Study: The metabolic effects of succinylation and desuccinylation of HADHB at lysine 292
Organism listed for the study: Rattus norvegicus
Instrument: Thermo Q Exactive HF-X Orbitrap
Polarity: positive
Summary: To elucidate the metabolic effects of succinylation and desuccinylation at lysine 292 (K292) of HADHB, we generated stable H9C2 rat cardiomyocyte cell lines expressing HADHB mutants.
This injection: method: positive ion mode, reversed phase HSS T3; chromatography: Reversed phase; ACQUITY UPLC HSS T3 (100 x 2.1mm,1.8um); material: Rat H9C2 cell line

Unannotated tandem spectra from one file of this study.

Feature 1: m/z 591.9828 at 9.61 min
91.0579(2) 97.0289(11) 136.0619(100)
316.9380(3) 378.8952(8)

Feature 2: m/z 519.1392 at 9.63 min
73.0476(50) 91.0580(58) 104.1076(2)
149.0457(44) 150.0448(3) 167.0546(59)
168.0557(4) 221.0838(5) 223.0625(3)
225.0432(15) 239.0957(8) 265.0218(6)
266.9965(6) 281.0490(27) 282.0532(4)
283.0328(26) 284.0315(3) 285.0103(3)
299.0634(100) 300.0609(14) 301.0385(3)
324.9866(3) 326.9641(4) 344.9777(38)
345.9767(6) 359.0360(8) 415.0359(3)

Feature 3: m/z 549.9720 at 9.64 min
97.0295(11) 112.0509(3) 136.0623(100)
301.0273(4) 316.9380(4) 318.8974(3)
378.8961(7) 394.8960(3) 451.9889(3)

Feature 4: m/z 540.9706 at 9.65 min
78.0624(5) 136.0621(100) 153.8589(5)
301.0273(5) 301.0609(5)

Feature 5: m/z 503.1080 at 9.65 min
73.0475(61) 91.0579(67) 97.0292(3)
147.0633(3) 149.0455(66) 150.0448(3)
155.9325(3) 167.0544(82) 168.0557(4)
181.0309(3) 218.0488(4) 221.0838(7)
239.0957(12) 265.0218(5) 267.0012(6)
281.0484(23) 282.0532(4) 283.0310(22)
299.0631(100) 299.1022(3) 300.0604(13)
301.0273(3) 326.9641(5) 344.9776(48)
345.9767(6) 359.0252(7) 415.0359(7)

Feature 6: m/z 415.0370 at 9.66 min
59.9124(4) 73.0475(68) 81.0344(4)
83.8768(3) 89.0715(3) 91.0579(100)
119.0862(32) 136.0622(3) 161.1520(3)
301.0385(5) 308.8639(4) 326.9641(7)
344.9768(92) 345.9767(13) 415.0359(8)

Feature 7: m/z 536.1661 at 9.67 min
73.0477(32) 91.0582(31) 112.0509(2)
149.0445(35) 167.0557(48) 221.0838(5)
223.0661(5) 225.0411(11) 239.0946(7)
265.0218(3) 267.0012(4) 281.0514(24)
282.0532(4) 283.0304(15) 299.0614(100)
300.0640(13) 301.0329(2) 344.9744(31)
345.9767(4) 359.0304(8) 414.9814(2)
415.0304(9)

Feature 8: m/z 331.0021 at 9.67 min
98.9840(100) 100.9887(2) 176.9893(3)

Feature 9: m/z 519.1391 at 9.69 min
73.0474(55) 91.0577(50) 114.0731(2)
149.0452(42) 167.0565(55) 168.0580(3)
221.0838(4) 223.0625(4) 225.0424(15)
239.0954(8) 265.0218(5) 267.0004(8)
281.0532(23) 282.0532(3) 283.0312(23)
284.0315(4) 299.0625(100) 299.1022(3)
300.0597(14) 301.0497(2) 326.9704(3)
342.9979(3) 344.9765(43) 345.9767(5)
359.0252(5) 415.0359(3)

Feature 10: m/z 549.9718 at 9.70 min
73.0468(3) 97.0281(7) 117.9532(2)
136.0622(100) 167.0545(3) 301.0217(3)
378.8961(8) 531.9588(4)

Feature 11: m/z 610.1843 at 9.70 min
61.0105(3) 73.0476(78) 75.0264(3)
91.0580(100) 114.0731(3) 136.0622(3)
149.0457(25) 167.0546(32) 221.0835(20)
225.0426(7) 239.0955(36) 240.0950(3)
266.9965(5) 268.9784(12) 281.0510(10)
283.0321(4) 285.0107(75) 286.0099(6)
299.0638(37) 300.0596(5) 303.0219(4)
344.9772(12) 355.0715(49) 356.0713(8)
400.9803(5) 402.9615(3) 415.0359(4)
418.9967(17)

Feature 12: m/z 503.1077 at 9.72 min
73.0475(57) 91.0579(55) 149.0455(56)
150.0429(4) 167.0544(71) 221.0838(6)
225.0426(3) 239.0964(12) 245.9924(2)
265.0218(5) 267.0012(6) 281.0489(18)
282.0532(2) 283.0312(19) 299.0300(2)
299.0631(100) 299.1022(4) 300.0656(13)
301.0273(4) 324.9866(3) 326.9641(3)
342.9979(3) 344.9763(42) 345.9767(9)
359.0252(6) 415.0359(5)

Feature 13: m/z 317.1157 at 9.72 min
132.9576(19) 136.9405(21) 150.0547(9)
150.9685(9) 151.0403(8) 179.0342(13)
232.8849(64) 234.9475(15) 250.8929(100)
251.8951(18) 252.9153(10) 252.9563(41)
274.8935(50) 276.9568(9) 294.9098(14)
294.9696(14) 301.0441(10)

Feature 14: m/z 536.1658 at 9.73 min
73.0476(31) 91.0581(36) 112.0509(5)
149.0457(38) 167.0548(43) 221.0838(4)
223.0626(4) 225.0425(11) 239.0957(8)
265.0218(4) 267.0012(4) 281.0492(23)
282.0532(4) 283.0327(13) 299.0637(100)
299.1022(4) 300.0647(11) 301.0385(3)
326.9641(3) 344.9773(28) 345.9767(4)
359.0325(7) 415.0359(7)

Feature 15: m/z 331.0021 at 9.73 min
98.9851(100) 100.9886(3) 174.9913(2)
176.9881(3)

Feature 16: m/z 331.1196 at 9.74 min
98.9851(100) 100.9890(3) 176.9890(3)

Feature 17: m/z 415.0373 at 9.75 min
72.8909(4) 73.0475(71) 91.0579(100)
114.0731(3) 119.0862(27) 136.0622(5)
167.0545(3) 167.1125(3) 168.1329(3)
179.1706(3) 199.9635(4) 247.2481(3)
283.3390(3) 301.0441(5) 326.9705(10)
344.9773(90) 345.9767(13) 415.0359(7)

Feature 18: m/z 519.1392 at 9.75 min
73.0475(51) 91.0578(58) 114.0744(2)
149.0455(40) 167.0544(54) 168.0557(3)
221.0838(5) 223.0625(4) 225.0430(16)
226.0426(2) 239.0951(8) 265.0218(4)
267.0002(8) 281.0535(24) 282.0532(3)
283.0313(21) 284.0315(3) 299.0630(100)
300.0647(12) 326.9704(3) 344.9773(31)
345.9767(6) 359.0312(8)

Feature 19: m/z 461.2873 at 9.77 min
73.0475(60) 81.1088(14) 91.0579(75)
167.0545(32) 217.0396(20) 301.0385(37)
341.0153(22) 359.0245(100) 461.2903(31)

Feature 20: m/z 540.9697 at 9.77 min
69.0889(5) 72.9959(5) 91.0579(6)
136.0620(100) 154.8657(5) 167.0545(5)
277.2440(5) 301.0609(14) 303.9869(6)
367.9291(7)

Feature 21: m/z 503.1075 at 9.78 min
73.0476(69) 91.0580(68) 113.1191(3)
128.1731(3) 149.0457(53) 150.0448(4)
167.0546(85) 168.0557(5) 221.0838(7)
232.7822(2) 239.0963(12) 265.0171(5)
266.9965(6) 281.0486(25) 282.0481(3)
283.0324(20) 284.0315(4) 299.0636(100)
299.1022(5) 300.0594(14) 301.0329(3)
324.9866(3) 326.9641(4) 342.9979(3)
344.9773(48) 345.9767(8) 359.0254(11)
415.0359(3)

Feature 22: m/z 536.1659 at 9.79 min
73.0475(32) 91.0579(37) 112.0509(2)
149.0456(36) 167.0545(49) 168.0557(3)
221.0838(4) 223.0625(6) 225.0423(10)
226.0426(2) 239.0961(8) 265.0171(4)
266.9965(3) 281.0490(24) 282.0481(3)
283.0308(17) 299.0633(100) 300.0598(14)
326.9641(2) 344.9774(29) 345.9767(4)
359.0248(9) 415.0347(9) 416.0361(3)

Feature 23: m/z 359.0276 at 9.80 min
55.0710(2) 57.0710(5) 67.0549(2)
73.0475(86) 74.0469(3) 74.0510(3)
75.0446(3) 85.1015(3) 91.0579(100)
92.0566(5) 93.0546(4) 95.0619(3)
136.0622(11) 264.9106(6) 270.1861(3)
279.8943(5) 287.0094(3) 288.0090(6)
301.0385(4) 324.9860(18) 325.9889(3)
341.0220(7) 342.0180(3) 342.9991(14)
344.9772(6) 359.0249(61)

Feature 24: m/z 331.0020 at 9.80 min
98.9851(100) 100.9889(2) 176.9889(3)

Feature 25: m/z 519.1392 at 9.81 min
58.9970(2) 73.0474(44) 91.0577(52)
97.0291(2) 149.0454(41) 167.0564(51)
168.0557(4) 207.0331(3) 221.0838(4)
223.0625(3) 225.0420(15) 239.0957(6)
265.0218(5) 267.0010(7) 281.0487(21)
282.0532(4) 283.0313(23) 284.0315(2)
299.0628(100) 300.0656(11) 301.0329(2)
326.9641(3) 342.9979(3) 344.9769(38)
345.9767(6) 359.0252(7)

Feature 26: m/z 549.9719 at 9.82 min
63.9570(2) 92.9236(2) 97.0292(9)
136.0619(100) 301.0441(3) 304.9679(2)
316.9380(4) 332.9214(3) 378.8961(4)
482.3867(3) 519.9308(2)

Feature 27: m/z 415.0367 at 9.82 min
73.0476(71) 82.0015(3) 89.0715(4)
91.0580(100) 91.9666(3) 119.0862(31)
136.0622(5) 159.0233(3) 218.9711(4)
273.9582(3) 301.0161(3) 326.9641(10)
344.9772(96) 345.9766(15) 367.9897(3)
415.0359(10)

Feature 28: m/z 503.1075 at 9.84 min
73.0475(56) 91.0579(65) 149.0454(59)
150.0448(2) 167.0544(76) 168.0557(3)
216.8783(3) 221.0838(5) 225.0426(3)
239.0953(11) 262.7805(2) 265.0218(4)
267.0012(4) 281.0490(18) 282.0532(3)
283.0318(22) 284.0315(2) 299.0631(100)
300.0574(13) 301.0385(5) 326.9704(3)
344.9765(42) 345.9767(7) 359.0252(8)
415.0359(4)

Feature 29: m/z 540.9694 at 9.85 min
91.0374(5) 91.0569(7) 109.9358(5)
136.0622(100) 175.0019(5) 215.8874(5)
217.1048(6) 217.1254(9) 267.8839(6)
271.9492(5) 295.1383(5) 301.0161(7)
301.0553(13)

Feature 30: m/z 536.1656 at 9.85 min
73.0475(35) 91.0580(34) 112.0509(5)
149.0456(34) 167.0546(47) 168.0557(4)
221.0838(5) 223.0625(4) 225.0425(11)
239.0951(8) 265.0218(3) 266.9965(3)
281.0498(22) 282.0481(4) 283.0318(14)
285.0052(3) 299.0189(2) 299.0632(100)
299.1022(2) 300.0600(11) 301.0273(3)
326.9704(2) 344.9772(30) 345.9767(5)
359.0254(9) 360.0278(3) 415.0345(9)

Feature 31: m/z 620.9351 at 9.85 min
97.0283(10) 135.0541(2) 136.0624(100)
137.0644(2) 164.0567(5) 301.0273(2)
330.8454(8) 348.8546(2) 407.8510(3)
446.8850(2) 464.8956(2)

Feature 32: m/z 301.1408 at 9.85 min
136.0622(31) 136.9412(100) 165.0629(21)
191.0510(43) 209.0594(43) 220.9921(30)
235.8976(34) 254.8478(47) 254.8914(39)
283.0474(84) 285.0258(82) 301.1372(99)

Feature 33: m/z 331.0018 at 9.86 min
98.9841(100) 100.9885(2) 176.9891(3)

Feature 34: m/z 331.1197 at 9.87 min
98.9841(100) 100.9888(3) 176.9889(3)

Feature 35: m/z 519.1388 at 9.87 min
73.0475(49) 91.0579(57) 112.0509(4)
149.0455(42) 158.9566(2) 167.0544(54)
168.0557(3) 221.0838(3) 223.0625(4)
225.0418(14) 239.0957(8) 265.0218(6)
266.9950(8) 281.0480(21) 283.0316(18)
284.0315(3) 285.0103(3) 299.0189(2)
299.0630(100) 299.1022(2) 300.0587(11)
301.0497(2) 324.9865(3) 326.9704(3)
344.9776(39) 345.9767(5) 359.0261(8)
415.0359(3)

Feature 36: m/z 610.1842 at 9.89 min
61.0110(3) 73.0475(89) 91.0579(100)
114.0731(3) 149.0456(25) 167.0545(34)
221.0834(19) 225.0426(8) 239.0960(31)
240.0950(5) 252.9326(2) 266.9965(4)
268.9795(16) 281.0491(11) 283.0269(8)
285.0102(77) 286.0099(9) 299.0631(46)
300.0596(7) 303.0219(5) 344.9786(12)
355.0710(50) 356.0713(6) 373.0813(3)
400.9803(5) 402.9615(5) 418.9963(15)
419.9904(2)

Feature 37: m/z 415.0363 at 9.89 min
73.0476(73) 91.0580(96) 93.0372(3)
97.0281(5) 101.9644(4) 114.0744(4)
119.0863(36) 216.9126(5) 284.9948(3)
301.0161(4) 301.0497(5) 319.9454(4)
326.9641(6) 344.9770(100) 345.9767(11)
400.9803(4) 415.0359(5)

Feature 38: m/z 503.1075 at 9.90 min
73.0474(55) 75.0264(3) 91.0579(57)
100.0508(2) 149.0454(44) 150.0448(3)
167.0543(66) 168.0557(5) 216.8680(4)
221.0838(7) 225.0426(3) 239.0953(12)
265.0218(6) 267.0012(6) 281.0484(19)
282.0532(3) 283.0321(20) 299.0190(2)
299.0630(100) 299.1022(4) 300.0607(12)
301.0273(5) 326.9641(4) 344.9770(42)
345.9767(5) 359.0325(7) 411.1781(2)
415.0359(5)

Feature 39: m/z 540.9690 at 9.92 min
91.0569(6) 94.9734(5) 97.0281(9)
136.0621(100) 250.8810(5) 301.0273(10)
301.0609(7) 303.0559(6) 367.9215(6)
403.7180(5) 504.7205(5)

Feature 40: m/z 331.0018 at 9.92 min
98.9841(100) 100.9886(2) 176.9888(3)

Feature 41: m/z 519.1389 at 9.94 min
73.0475(45) 91.0579(49) 112.0509(5)
149.0455(38) 167.0544(54) 168.0557(3)
216.7960(3) 221.0838(2) 223.0625(4)
225.0422(11) 227.0199(2) 239.0963(7)
265.0218(5) 266.9965(6) 281.0486(21)
282.0532(3) 283.0318(20) 284.0315(4)
285.0103(3) 299.0632(100) 300.0595(10)
301.0273(3) 326.9641(3) 344.9771(35)
345.9767(5) 359.0268(9)

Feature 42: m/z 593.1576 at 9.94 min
65.9868(5) 73.0475(72) 91.0578(77)
97.0281(15) 110.8773(5) 136.0622(100)
137.0661(47) 149.0436(15) 167.0545(11)
188.9062(5) 216.9881(7) 221.0838(5)
239.0957(14) 268.9792(9) 285.0098(47)
299.0578(12) 301.0217(9) 301.0497(6)
308.1310(6) 355.0709(13) 378.8961(11)
379.8957(6) 402.9615(8) 418.9942(6)

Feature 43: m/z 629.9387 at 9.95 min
70.9838(3) 97.0283(24) 112.0509(4)
136.0623(100) 153.0630(4) 247.2564(3)
301.0273(7) 378.8967(15) 388.9244(3)
398.0486(3)

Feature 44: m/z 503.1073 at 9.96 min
73.0475(53) 88.8976(2) 91.0579(59)
97.0291(3) 149.0455(63) 150.0448(3)
167.0546(82) 168.0557(4) 216.8714(3)
221.0838(5) 239.0968(13) 264.8042(3)
265.0218(4) 266.9965(6) 281.0489(25)
282.0532(3) 283.0317(18) 284.0315(3)
299.0630(100) 300.0596(12) 301.0217(5)
301.0553(3) 326.9641(2) 344.9768(44)
345.9767(6) 359.0252(9) 415.0359(4)
463.2642(2)

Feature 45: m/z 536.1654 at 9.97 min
73.0476(34) 91.0581(33) 112.0514(7)
136.0622(2) 149.0457(37) 167.0546(50)
221.0838(5) 223.0625(5) 225.0429(9)
226.0426(2) 239.0966(7) 265.0218(3)
266.9965(4) 281.0495(24) 282.0481(2)
283.0276(16) 299.0634(100) 299.1022(3)
300.0598(9) 301.0273(2) 326.9641(3)
344.9777(29) 345.9767(3) 359.0269(9)
415.0359(6)

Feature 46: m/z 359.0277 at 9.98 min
57.0705(4) 71.0860(2) 73.0474(88)
74.0469(6) 74.0510(3) 75.0446(4)
91.0577(100) 92.0576(4) 93.0546(5)
97.0292(2) 98.9851(3) 136.0622(12)
200.9781(2) 217.0430(3) 264.9106(4)
286.0099(2) 287.0042(3) 288.0090(5)
301.0217(2) 301.0553(3) 324.9875(16)
325.9889(3) 341.0140(9) 342.0180(3)
342.9971(16) 343.9957(3) 344.9772(6)
359.0243(58)

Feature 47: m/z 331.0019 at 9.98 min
98.9841(100) 100.9888(3) 174.9904(2)
176.9885(3)

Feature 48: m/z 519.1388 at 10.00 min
73.0476(49) 91.0580(51) 112.0496(3)
149.0439(40) 150.0448(3) 167.0549(61)
168.0580(3) 221.0838(7) 223.0625(5)
225.0420(13) 239.0957(7) 265.0218(5)
266.9962(8) 281.0491(24) 282.0532(3)
283.0326(26) 284.0315(2) 299.0636(100)
300.0599(13) 301.0441(4) 326.9641(3)
342.9979(3) 344.9776(37) 345.9767(6)
359.0252(7) 415.0359(3)
